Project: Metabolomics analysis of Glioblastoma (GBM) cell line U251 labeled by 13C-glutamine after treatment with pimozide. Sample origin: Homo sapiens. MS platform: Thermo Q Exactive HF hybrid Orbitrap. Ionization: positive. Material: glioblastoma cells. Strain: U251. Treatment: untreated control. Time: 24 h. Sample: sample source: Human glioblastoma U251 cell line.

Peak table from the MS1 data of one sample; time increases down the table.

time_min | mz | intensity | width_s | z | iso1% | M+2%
1.58 | 320.108 | 4.3e5 | 1 | - | - | -
1.58 | 311.145 | 3.3e5 | 1 | - | - | -
1.58 | 267.127 | 1.5e5 | 2 | - | - | -
1.59 | 328.110 | 2.2e5 | 1 | - | - | -
1.59 | 232.129 | 1.9e5 | 1 | - | - | -
1.59 | 197.041 | 1.9e5 | 5 | - | - | -
1.59 | 145.097 | 1.5e5 | 1 | - | - | -
1.59 | 473.118 | 5.0e5 | 1 | 1 | 21 | -
1.59 | 164.930 | 4.0e5 | 5 | - | - | -
1.59 | 99.055 | 2.3e5 | 5 | - | - | -
1.59 | 97.065 | 1.6e5 | 6 | - | - | -
1.59 | 157.083 | 1.1e6 | 3 | 1 | 7 | -
1.59 | 82.945 | 7.6e5 | 4 | - | - | -
1.59 | 69.045 | 4.4e5 | 6 | - | - | -
1.59 | 142.948 | 7.5e5 | 6 | - | - | -
1.59 | 378.113 | 3.5e5 | 1 | - | - | -
1.59 | 362.984 | 1.8e5 | 5 | - | - | -
1.60 | 191.164 | 3.7e5 | 6 | - | - | -
1.60 | 216.922 | 1.6e5 | 4 | - | - | -
1.60 | 141.091 | 1.5e5 | 5 | - | - | -
1.60 | 171.062 | 2.1e5 | 2 | - | - | -
1.60 | 61.040 | 2.0e5 | 5 | - | - | -
1.60 | 111.080 | 1.5e5 | 4 | - | - | -
1.60 | 241.079 | 6.1e5 | 1 | - | - | -
1.60 | 254.136 | 2.2e5 | 2 | - | - | -
1.60 | 158.964 | 2.1e5 | 3 | - | - | -
1.60 | 263.061 | 2.0e5 | 1 | - | - | -
1.60 | 138.906 | 1.6e5 | 3 | - | - | -
1.60 | 97.039 | 3.0e5 | 5 | - | - | -
1.60 | 88.075 | 2.9e5 | 4 | - | - | -
1.60 | 545.980 | 1.6e5 | 3 | - | - | -
1.60 | 98.096 | 1.5e5 | 2 | - | - | -
1.61 | 341.002 | 2.0e5 | 5 | - | - | -
1.61 | 212.139 | 2.0e5 | 1 | - | - | -
1.61 | 186.034 | 1.7e5 | 6 | - | - | -
1.61 | 116.107 | 1.6e5 | 2 | - | - | -
1.61 | 333.176 | 3.9e5 | 1 | 1 | 19 | -
1.61 | 232.154 | 2.6e5 | 2 | - | - | -
1.61 | 165.113 | 7.8e5 | 2 | - | - | -
1.61 | 363.186 | 2.9e5 | 1 | - | - | -
1.61 | 254.124 | 4.5e5 | 1 | - | - | -
1.61 | 203.113 | 2.3e5 | 1 | - | - | -
1.61 | 278.694 | 2.0e5 | 2 | - | - | -
1.61 | 271.090 | 1.7e5 | 1 | - | - | -
1.61 | 170.042 | 9.5e5 | 1 | - | - | -
1.61 | 249.107 | 6.4e5 | 1 | 1 | 12 | -
1.61 | 250.085 | 1.6e5 | 1 | - | - | -
1.62 | 249.982 | 5.9e5 | 1 | - | - | -
1.62 | 532.187 | 4.7e5 | 1 | 1 | 26 | -
1.62 | 523.997 | 4.5e5 | 5 | - | - | -
1.62 | 207.998 | 3.3e5 | 1 | - | - | -
1.62 | 251.979 | 1.8e5 | 1 | - | - | -
1.62 | 560.077 | 1.8e5 | 2 | - | - | -
1.62 | 307.940 | 1.6e5 | 1 | - | - | -
1.62 | 170.117 | 9.7e5 | 1 | 1 | 11 | -
1.62 | 194.117 | 7.7e5 | 6 | - | - | -
1.62 | 96.055 | 2.1e5 | 4 | - | - | -
1.62 | 339.075 | 1.9e5 | 1 | - | - | -
1.62 | 260.011 | 1.6e5 | 1 | - | - | -
1.62 | 124.087 | 1.5e5 | 4 | - | - | -
1.62 | 178.107 | 6.5e5 | 2 | - | - | -
1.62 | 292.134 | 5.0e5 | 1 | - | - | -
1.62 | 293.141 | 3.4e5 | 1 | - | - | -
1.62 | 169.085 | 2.0e5 | 5 | - | - | -
1.62 | 77.409 | 1.7e5 | 1 | - | - | -
1.62 | 104.744 | 1.7e5 | 1 | - | - | -
1.62 | 175.053 | 1.7e5 | 2 | - | - | -
1.62 | 139.045 | 1.6e5 | 1 | - | - | -
1.62 | 200.089 | 6.2e5 | 1 | - | - | -
1.62 | 140.052 | 4.8e5 | 1 | - | - | -
1.62 | 60.081 | 4.8e5 | 5 | - | - | -
1.62 | 94.065 | 2.7e5 | 4 | - | - | -
1.62 | 628.062 | 2.0e5 | 1 | - | - | -
1.62 | 77.158 | 2.0e5 | 1 | - | - | -
1.63 | 156.070 | 7.6e5 | 1 | - | - | -
1.63 | 257.978 | 5.0e5 | 1 | - | - | -
1.63 | 215.125 | 4.9e5 | 1 | - | - | -
1.63 | 250.093 | 2.7e5 | 1 | - | - | -
1.63 | 193.143 | 2.3e5 | 1 | - | - | -
1.63 | 132.102 | 1.8e5 | 1 | - | - | -
1.63 | 129.102 | 4.9e5 | 1 | - | - | -
1.63 | 216.632 | 4.1e5 | 1 | - | - | -
1.63 | 606.084 | 4.0e5 | 1 | - | - | -
1.63 | 273.090 | 4.0e5 | 1 | - | - | -
1.63 | 196.009 | 3.1e5 | 1 | - | - | -
1.63 | 217.118 | 2.8e5 | 2 | - | - | -
1.63 | 190.992 | 2.8e5 | 1 | - | - | -
1.63 | 87.044 | 2.8e5 | 1 | - | - | -
1.63 | 110.071 | 2.2e5 | 1 | - | - | -
1.63 | 280.091 | 2.2e5 | 1 | - | - | -
1.63 | 233.101 | 1.9e5 | 1 | - | - | -
1.63 | 83.060 | 4.8e5 | 1 | - | - | -
1.63 | 80.049 | 4.0e5 | 5 | - | - | -
1.63 | 143.081 | 3.1e5 | 1 | - | - | -
1.63 | 174.087 | 2.0e5 | 0 | - | - | -
1.63 | 299.084 | 7.6e5 | 1 | - | - | -
1.63 | 260.196 | 4.4e5 | 1 | - | - | -
1.63 | 283.068 | 4.1e5 | 1 | - | - | -
1.63 | 144.065 | 3.3e5 | 1 | - | - | -
1.64 | 287.135 | 9.4e5 | 1 | - | - | -
